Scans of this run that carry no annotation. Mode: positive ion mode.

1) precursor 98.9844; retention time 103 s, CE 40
- 71.0495=2.5
- 98.9845=100.0

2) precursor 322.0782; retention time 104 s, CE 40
- 73.0470=9.1
- 265.0203=5.0
- 266.9998=18.6
- 281.0516=13.3
- 283.0309=19.5
- 299.0623=100.0

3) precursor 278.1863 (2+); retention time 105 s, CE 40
- 58.0655=56.6
- 81.0701=28.6
- 84.0810=14.6
- 97.0649=6.2
- 98.0966=8.8
- 99.0444=21.2
- 102.0916=7.7
- 115.0395=10.9
- 123.1172=51.2
- 140.1436=12.3
- 145.0499=15.1
- 149.0240=7.3
- 156.1389=21.1
- 159.0657=20.8
- 171.1259=93.1
- 171.6276=7.1
- 202.1080=35.8
- 212.1648=7.4
- 216.1234=24.1
- 258.1707=30.1
- 278.1858=100.0
- 301.2125=6.2

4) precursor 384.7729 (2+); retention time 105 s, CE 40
- 57.0700=4.1
- 67.0545=13.2
- 79.0544=15.9
- 81.0703=20.7
- 84.0809=16.4
- 91.0544=15.2
- 93.0702=9.8
- 95.0856=6.2
- 102.0916=56.8
- 105.0701=8.5
- 107.0856=5.2
- 117.0699=5.4
- 119.0860=7.2
- 121.1017=3.8
- 123.1171=15.7
- 131.0861=5.4
- 133.1012=3.9
- 145.0495=7.1
- 202.1081=16.1
- 334.7297=4.9
- 384.7729=100.0
- 585.3770=4.6

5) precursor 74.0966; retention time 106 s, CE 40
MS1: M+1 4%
- 57.0166=0.5
- 74.0966=100.0

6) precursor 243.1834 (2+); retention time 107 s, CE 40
- 57.0702=7.9
- 62.0605=9.3
- 81.0701=17.0
- 84.0812=10.8
- 85.0650=10.9
- 95.0859=4.3
- 102.0917=100.0
- 107.0494=4.5
- 123.0443=8.0
- 123.1172=34.7
- 133.0650=9.1
- 143.0949=4.4
- 145.0502=7.3
- 164.6103=4.9
- 193.1390=30.8
- 202.1082=14.7
- 243.1836=70.9
- 302.1976=20.5
- 345.2398=10.9
- 424.3063=4.8

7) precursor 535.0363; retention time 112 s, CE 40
- 73.0113=4.5
- 86.0968=4.7
- 104.1072=11.5
- 105.1105=4.1
- 123.9852=6.7
- 142.0693=7.5
- 144.0847=4.9
- 155.9571=6.0
- 167.9751=10.0
- 183.9518=39.9
- 184.0740=7.9
- 188.0744=56.7
- 201.9630=10.7
- 260.9802=5.8
- 278.9902=6.5
- 293.9590=12.0
- 301.9812=17.7
- 302.9889=100.0
- 347.9707=10.9
- 348.9766=31.5
- 464.2712=6.8
- 535.0370=91.1

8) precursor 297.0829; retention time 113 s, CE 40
- 73.0470=50.8
- 91.0576=29.3
- 209.0123=4.1
- 225.0432=26.9
- 229.0015=4.6
- 248.9883=12.1
- 265.0204=20.3
- 266.9997=89.0
- 281.0517=43.7
- 283.0309=100.0

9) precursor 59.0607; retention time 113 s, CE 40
- 51.8820=5.5
- 59.0607=100.0

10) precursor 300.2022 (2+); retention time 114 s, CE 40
- 57.0702=10.7
- 62.0603=15.1
- 81.0701=31.9
- 84.0808=18.8
- 89.0599=76.2
- 99.0442=22.0
- 102.0918=66.8
- 123.1171=45.6
- 133.0864=32.2
- 143.0948=17.6
- 145.0500=18.1
- 159.0653=20.4
- 177.1125=15.9
- 193.1389=62.0
- 193.6406=20.6
- 202.1078=28.9
- 216.1235=37.2
- 250.1552=10.5
- 283.1757=100.0
- 284.1790=12.6
- 300.1993=65.7
- 302.0605=13.7

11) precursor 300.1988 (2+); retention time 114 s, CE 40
- 62.0603=14.4
- 81.0702=27.3
- 84.0811=16.0
- 89.0599=73.0
- 99.0441=12.3
- 102.0917=52.6
- 123.1170=42.7
- 133.0863=37.5
- 143.0952=16.7
- 145.0500=12.0
- 159.0654=17.1
- 177.1125=10.8
- 193.1389=61.4
- 202.1083=29.6
- 216.1237=30.2
- 250.1555=11.9
- 282.0537=9.0
- 283.1755=91.9
- 284.0331=10.0
- 300.1997=100.0
- 302.0605=15.5
- 302.1945=11.0

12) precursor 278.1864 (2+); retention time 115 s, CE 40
- 58.0655=60.4
- 81.0701=32.1
- 84.0811=16.4
- 95.0856=6.7
- 97.0648=5.8
- 98.0965=8.0
- 99.0444=17.8
- 102.0916=6.8
- 115.0395=9.9
- 115.0754=6.2
- 123.1172=47.0
- 140.1440=12.7
- 145.0502=13.5
- 149.0238=15.6
- 156.1384=18.4
- 159.0658=19.8
- 171.1258=78.8
- 171.6275=6.9
- 202.1080=33.7
- 216.1233=22.1
- 258.1709=22.5
- 278.1860=100.0

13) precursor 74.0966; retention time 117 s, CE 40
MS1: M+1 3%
- 74.0604=1.3
- 74.0967=100.0

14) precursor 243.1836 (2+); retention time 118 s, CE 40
- 57.0703=8.0
- 62.0603=12.3
- 67.0545=4.9
- 81.0701=20.0
- 84.0808=10.0
- 85.0650=8.1
- 102.0916=100.0
- 107.0494=6.2
- 123.0447=10.1
- 123.1171=34.2
- 128.1073=4.9
- 133.0649=14.6
- 143.0948=6.9
- 145.0498=6.8
- 173.1233=4.4
- 193.1391=36.1
- 193.6407=4.5
- 202.1078=16.2
- 243.1838=77.2
- 302.1967=24.6
- 345.2395=10.1
- 424.3066=5.2

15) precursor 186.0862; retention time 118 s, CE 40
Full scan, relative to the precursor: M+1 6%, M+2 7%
- 111.0539=100.0

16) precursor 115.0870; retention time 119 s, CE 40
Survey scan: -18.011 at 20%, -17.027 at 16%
- 55.0546=20.2
- 57.0339=7.0
- 69.0703=8.9
- 70.0655=6.1
- 72.0810=63.0
- 74.9280=4.1
- 80.0579=8.3
- 97.0652=7.2
- 97.0846=8.3
- 98.0604=93.9
- 98.0970=3.8
- 115.0870=100.0

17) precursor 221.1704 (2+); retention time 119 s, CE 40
- 57.0703=16.8
- 58.0655=86.0
- 62.0604=16.1
- 67.0544=11.7
- 81.0702=41.9
- 84.0810=17.3
- 85.0650=14.5
- 95.0858=16.3
- 102.0917=73.5
- 119.0857=13.0
- 123.1171=70.1
- 140.1440=27.2
- 145.0498=11.1
- 161.1326=13.3
- 171.1259=74.4
- 181.0265=42.2
- 202.1083=33.3
- 221.1713=100.0
- 258.1710=57.6
- 301.2124=15.2
- 302.1974=16.1
- 380.2789=12.2

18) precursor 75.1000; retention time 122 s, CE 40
- 58.0291=9.0
- 75.1000=100.0

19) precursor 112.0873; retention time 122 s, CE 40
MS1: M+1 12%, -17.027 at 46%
- 70.0654=39.4
- 89.0019=36.5
- 95.0604=100.0
- 96.0813=26.0

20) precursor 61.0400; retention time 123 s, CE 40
- 61.0400=100.0

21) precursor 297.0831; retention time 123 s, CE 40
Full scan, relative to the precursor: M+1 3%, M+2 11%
- 73.0471=59.5
- 91.0578=29.3
- 209.0114=4.9
- 223.0283=4.1
- 225.0433=31.6
- 227.0224=4.6
- 248.9893=13.7
- 265.0201=16.6
- 266.9998=87.8
- 281.0515=41.4
- 283.0310=100.0

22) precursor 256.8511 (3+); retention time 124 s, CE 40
- 81.0700=4.9
- 90.0916=4.1
- 102.0917=11.2
- 123.0113=4.1
- 123.1170=6.7
- 193.1382=5.0
- 202.1075=5.6
- 212.0957=100.0
- 302.1963=4.7

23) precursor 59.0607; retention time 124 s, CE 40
- 59.0607=100.0

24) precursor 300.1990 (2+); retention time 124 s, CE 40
- 62.0606=15.6
- 67.0546=11.8
- 81.0701=43.8
- 84.0811=30.7
- 85.0650=12.1
- 89.0598=19.5
- 99.0442=25.3
- 102.0916=100.0
- 115.0394=13.3
- 123.1171=59.1
- 143.0947=21.9
- 145.0496=30.5
- 159.0656=27.5
- 193.1391=94.3
- 193.6407=45.0
- 202.1077=43.5
- 216.1240=44.5
- 250.1540=19.5
- 283.1747=20.5
- 300.1990=91.2
- 302.0619=13.5
- 302.1969=16.4

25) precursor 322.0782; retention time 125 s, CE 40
- 73.0469=9.0
- 265.0213=5.3
- 266.9996=18.4
- 281.0514=13.1
- 283.0310=19.5
- 299.0623=100.0

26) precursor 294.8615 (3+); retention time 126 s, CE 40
- 67.0545=17.9
- 81.0702=85.4
- 84.0811=45.3
- 95.0857=25.3
- 99.0449=25.5
- 102.0915=84.2
- 123.1174=99.1
- 143.0948=69.5
- 145.0500=44.4
- 159.0658=33.2
- 190.0334=28.6
- 193.1391=49.3
- 202.1084=100.0
- 216.1242=51.9
- 223.4890=85.9
- 250.1549=18.7
- 261.4998=30.3
- 294.8612=31.2
- 302.1966=34.2
- 345.2430=22.7
- 416.2264=34.6
- 459.2752=24.3

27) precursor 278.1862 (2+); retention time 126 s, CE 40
- 57.0702=5.3
- 58.0655=52.5
- 81.0701=26.4
- 84.0811=15.1
- 95.0856=6.9
- 98.0963=6.0
- 99.0442=15.7
- 102.0913=7.9
- 115.0388=11.1
- 123.1173=48.5
- 140.1438=12.0
- 145.0500=13.5
- 149.0236=20.0
- 156.1393=11.2
- 159.0657=17.2
- 171.1258=88.9
- 171.6275=7.4
- 202.1080=29.7
- 216.1237=27.3
- 258.1705=26.9
- 278.1859=100.0
- 301.2125=7.6

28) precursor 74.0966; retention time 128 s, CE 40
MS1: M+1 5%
- 74.0966=100.0

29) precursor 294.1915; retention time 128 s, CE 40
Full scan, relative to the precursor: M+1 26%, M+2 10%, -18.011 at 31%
- 57.0704=37.9
- 81.0702=100.0
- 84.0811=39.7
- 99.0446=54.5
- 102.0916=90.6
- 123.1167=69.8
- 145.0503=47.8
- 150.8676=34.0
- 161.0953=37.2
- 171.0456=32.8
- 202.1083=48.5
- 226.8049=45.1
- 226.8272=80.2
- 265.3143=40.5

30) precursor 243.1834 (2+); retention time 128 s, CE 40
- 57.0703=9.8
- 58.0655=4.2
- 62.0604=11.8
- 81.0701=21.5
- 84.0808=10.2
- 85.0650=11.9
- 95.0858=5.5
- 102.0916=100.0
- 107.0495=6.3
- 123.0444=12.5
- 123.1171=36.8
- 133.0652=14.9
- 143.0948=8.3
- 145.0503=9.9
- 164.6100=4.2
- 193.1389=33.4
- 202.1080=17.5
- 243.1836=83.2
- 302.1970=24.7
- 345.2397=12.1
- 424.3063=5.1

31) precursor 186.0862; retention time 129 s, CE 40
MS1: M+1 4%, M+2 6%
- 111.0539=100.0

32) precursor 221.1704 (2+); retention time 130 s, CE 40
- 57.0702=16.2
- 58.0654=79.7
- 62.0604=15.0
- 81.0701=39.0
- 84.0809=14.6
- 85.0649=11.7
- 95.0860=13.6
- 102.0916=74.1
- 105.0699=13.7
- 119.0856=12.0
- 123.1172=63.9
- 140.1438=26.7
- 151.1102=9.6
- 161.0966=11.6
- 161.1329=16.9
- 171.1256=52.4
- 181.0260=44.5
- 202.1087=18.9
- 221.1709=100.0
- 258.1703=59.6
- 301.2126=17.3
- 302.1968=11.8

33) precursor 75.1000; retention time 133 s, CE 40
- 58.0291=4.7
- 59.9521=0.9
- 75.0999=100.0

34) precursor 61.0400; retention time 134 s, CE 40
- 53.8380=2.5
- 54.6940=2.7
- 57.1972=2.5
- 61.0400=100.0

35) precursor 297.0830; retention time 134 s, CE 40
- 73.0470=47.8
- 91.0576=28.7
- 133.0652=4.5
- 209.0119=5.9
- 223.0280=4.2
- 225.0434=28.9
- 227.0224=4.9
- 229.0016=4.6
- 248.9894=6.5
- 265.0195=16.6
- 266.9996=94.7
- 281.0517=40.4
- 283.0309=100.0

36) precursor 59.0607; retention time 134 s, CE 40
- 56.7026=1.7
- 59.0607=100.0

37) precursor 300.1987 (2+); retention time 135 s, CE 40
- 57.0703=10.0
- 62.0604=14.3
- 81.0701=25.0
- 84.0810=17.4
- 85.0652=11.5
- 89.0600=26.3
- 99.0445=17.2
- 102.0916=57.3
- 115.0393=11.3
- 123.1172=40.4
- 133.0862=14.2
- 143.0946=23.7
- 145.0501=19.4
- 159.0658=20.4
- 193.1390=63.8
- 202.1081=33.1
- 216.1236=33.5
- 250.1541=12.5
- 283.1759=36.7
- 300.1996=100.0
- 302.0596=13.5
- 302.1966=10.8

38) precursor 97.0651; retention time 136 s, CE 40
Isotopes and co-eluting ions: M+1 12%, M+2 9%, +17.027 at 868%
- 65.9599=4.3
- 69.0702=6.6
- 70.0652=5.9
- 79.0544=8.9
- 97.0652=100.0

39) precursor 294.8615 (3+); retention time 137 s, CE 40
- 69.0699=17.3
- 81.0701=48.5
- 84.0810=27.2
- 95.0860=18.0
- 102.0918=60.8
- 115.0395=18.6
- 123.1173=100.0
- 128.2713=15.8
- 143.0945=37.5
- 145.0501=21.6
- 159.0654=17.0
- 193.1392=44.6
- 202.1082=71.8
- 216.1231=31.9
- 223.4884=63.6
- 223.8221=29.6
- 250.1524=21.1
- 294.8626=52.2
- 302.1966=28.1
- 397.4524=13.2
- 516.1154=13.8
- 576.0781=13.6

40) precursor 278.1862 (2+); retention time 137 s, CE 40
- 58.0656=60.7
- 81.0701=31.9
- 84.0812=14.6
- 95.0858=6.8
- 97.0651=5.7
- 99.0445=20.8
- 102.0914=10.5
- 115.0392=11.1
- 123.1171=52.0
- 140.1437=12.2
- 145.0503=12.4
- 149.0240=23.9
- 156.1384=10.0
- 159.0656=20.2
- 171.1259=92.3
- 171.6270=7.9
- 202.1080=39.4
- 212.1656=6.3
- 216.1238=24.3
- 258.1707=32.5
- 278.1860=100.0
- 301.2133=5.4

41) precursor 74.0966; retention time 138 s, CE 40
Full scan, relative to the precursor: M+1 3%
- 74.0604=1.0
- 74.0966=100.0

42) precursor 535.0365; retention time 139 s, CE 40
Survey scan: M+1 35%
- 73.0109=4.2
- 104.1072=11.6
- 142.0689=9.8
- 155.9565=7.7
- 167.9755=7.7
- 183.9517=43.1
- 188.0744=44.7
- 201.9632=15.6
- 259.9729=5.2
- 278.9897=5.0
- 293.9584=9.4
- 301.9825=16.9
- 302.9887=100.0
- 347.9668=11.3
- 348.9755=28.4
- 349.4224=4.3
- 510.5153=5.3
- 535.0385=91.6

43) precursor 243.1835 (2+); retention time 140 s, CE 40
- 57.0702=10.2
- 62.0603=10.1
- 81.0702=18.9
- 84.0811=7.8
- 85.0651=11.7
- 102.0917=100.0
- 105.0700=4.2
- 107.0494=8.9
- 114.5654=4.6
- 123.0444=14.1
- 123.1171=36.0
- 133.0652=17.9
- 143.0949=8.7
- 145.0496=8.9
- 193.1391=34.5
- 193.6411=4.2
- 202.1080=15.3
- 215.1525=4.8
- 243.1837=83.6
- 302.1970=27.2
- 345.2384=10.6
- 424.3080=5.0

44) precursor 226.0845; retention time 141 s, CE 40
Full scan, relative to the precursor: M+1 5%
- 67.0546=39.4
- 81.0704=83.7
- 83.0860=71.0
- 107.0854=56.0
- 109.1013=63.0
- 180.1751=51.2
- 198.1135=100.0
- 210.0115=79.2
- 212.0106=58.3
- 226.0858=91.5

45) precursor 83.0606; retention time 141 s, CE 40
- 55.0547=14.5
- 83.0606=100.0

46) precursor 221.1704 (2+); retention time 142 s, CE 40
- 57.0703=8.9
- 58.0655=66.2
- 62.0603=13.7
- 81.0702=27.4
- 84.0810=12.0
- 85.0651=9.9
- 95.0859=8.7
- 102.0917=82.1
- 119.0860=7.5
- 123.1171=58.2
- 140.1438=16.4
- 151.1106=6.9
- 161.1337=6.9
- 171.1259=42.8
- 181.0272=12.1
- 202.1086=13.2
- 206.1638=8.2
- 221.1711=100.0
- 258.1708=63.9
- 301.2134=10.8
- 302.1982=13.2
- 380.2808=13.1

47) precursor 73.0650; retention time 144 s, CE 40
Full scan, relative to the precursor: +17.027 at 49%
- 63.5166=5.1
- 73.0650=100.0

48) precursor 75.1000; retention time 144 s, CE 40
- 58.0292=5.0
- 63.2463=1.0
- 66.0958=1.0
- 72.0200=1.0
- 75.1000=100.0

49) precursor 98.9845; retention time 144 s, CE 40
- 81.0452=3.7
- 98.9845=100.0

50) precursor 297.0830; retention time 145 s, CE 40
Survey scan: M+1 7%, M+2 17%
- 73.0470=49.0
- 91.0577=31.0
- 209.0113=5.0
- 223.0273=4.8
- 225.0437=27.1
- 229.0015=4.1
- 248.9886=8.9
- 265.0208=11.6
- 266.9997=94.6
- 281.0515=42.8
- 283.0309=100.0

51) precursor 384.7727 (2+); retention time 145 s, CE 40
- 57.0704=6.0
- 62.0604=5.9
- 67.0547=10.0
- 79.0545=8.9
- 81.0704=26.0
- 84.0812=18.3
- 85.0289=8.5
- 93.0702=7.9
- 95.0863=11.6
- 102.0917=85.5
- 123.1174=23.2
- 128.1067=5.8
- 145.0501=10.7
- 177.1249=5.7
- 184.1711=6.1
- 193.1399=6.5
- 202.1087=22.4
- 226.5755=16.5
- 304.2246=10.5
- 334.7286=7.9
- 362.0298=6.3
- 384.7733=100.0

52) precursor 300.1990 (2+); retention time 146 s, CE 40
- 62.0604=11.2
- 81.0703=28.6
- 84.0810=16.0
- 85.0649=8.9
- 89.0598=28.1
- 99.0444=16.8
- 102.0917=60.0
- 115.0394=10.8
- 123.1172=40.9
- 133.0865=15.4
- 143.0946=18.1
- 145.0502=18.7
- 159.0658=23.8
- 193.1390=58.6
- 193.6407=8.3
- 202.1079=28.9
- 216.1238=30.2
- 250.1550=10.2
- 283.1761=36.4
- 300.2000=100.0
- 302.0623=14.4
- 302.1966=13.4

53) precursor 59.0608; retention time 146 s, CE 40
- 56.3430=2.1
- 59.0607=100.0

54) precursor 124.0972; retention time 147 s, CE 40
- 58.9617=34.4
- 80.0499=51.5
- 81.0529=100.0
- 82.0735=40.2
- 96.0442=39.1
- 96.0811=43.2
- 97.0476=39.1

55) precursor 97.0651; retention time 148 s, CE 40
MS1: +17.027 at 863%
- 69.0701=11.3
- 70.0656=6.4
- 79.0545=17.6
- 97.0652=100.0

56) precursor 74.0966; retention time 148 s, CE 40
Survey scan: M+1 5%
- 74.0602=1.2
- 74.0966=100.0

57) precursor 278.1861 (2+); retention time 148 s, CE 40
- 57.0702=7.3
- 58.0655=64.9
- 81.0701=30.7
- 84.0811=15.6
- 95.0856=6.8
- 99.0442=19.0
- 102.0913=9.2
- 115.0390=11.7
- 123.1171=54.1
- 140.1435=13.8
- 145.0499=15.4
- 149.0239=31.0
- 156.1389=18.3
- 159.0657=21.8
- 171.1258=99.9
- 171.6276=8.6
- 202.1081=32.3
- 216.1231=29.4
- 227.2010=7.2
- 258.1703=33.0
- 278.1855=100.0
- 304.2079=6.6

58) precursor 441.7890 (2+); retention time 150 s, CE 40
- 81.0702=22.2
- 84.0810=24.5
- 85.0284=14.9
- 85.0652=5.1
- 98.0234=4.5
- 102.0917=100.0
- 123.1174=28.7
- 123.1260=4.3
- 125.0566=4.4
- 128.1071=4.8
- 140.1436=23.1
- 143.0946=5.8
- 145.0503=12.0
- 159.0665=5.1
- 184.1337=5.2
- 184.1703=8.8
- 202.1078=19.0
- 216.1231=12.7
- 334.7286=12.1
- 341.2441=7.6
- 441.7897=71.7
- 585.3719=5.1

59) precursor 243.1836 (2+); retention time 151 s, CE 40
- 57.0704=7.7
- 62.0604=9.5
- 67.0544=4.3
- 81.0701=17.0
- 84.0811=9.9
- 85.0652=8.6
- 102.0917=100.0
- 107.0496=9.1
- 123.0444=13.8
- 123.1172=37.6
- 128.1073=4.3
- 133.0650=16.7
- 143.0948=6.7
- 145.0502=6.4
- 164.6101=4.5
- 193.1391=32.8
- 202.1082=16.2
- 215.1522=5.0
- 243.1836=80.8
- 302.1969=26.0
- 345.2390=13.0
- 424.3076=4.0

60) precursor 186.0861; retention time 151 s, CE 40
- 111.0539=100.0

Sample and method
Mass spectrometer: Thermo Q Exactive HF-X Orbitrap
Method: positive ion data-dependent MS/MS
Run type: pooled QC
Sample: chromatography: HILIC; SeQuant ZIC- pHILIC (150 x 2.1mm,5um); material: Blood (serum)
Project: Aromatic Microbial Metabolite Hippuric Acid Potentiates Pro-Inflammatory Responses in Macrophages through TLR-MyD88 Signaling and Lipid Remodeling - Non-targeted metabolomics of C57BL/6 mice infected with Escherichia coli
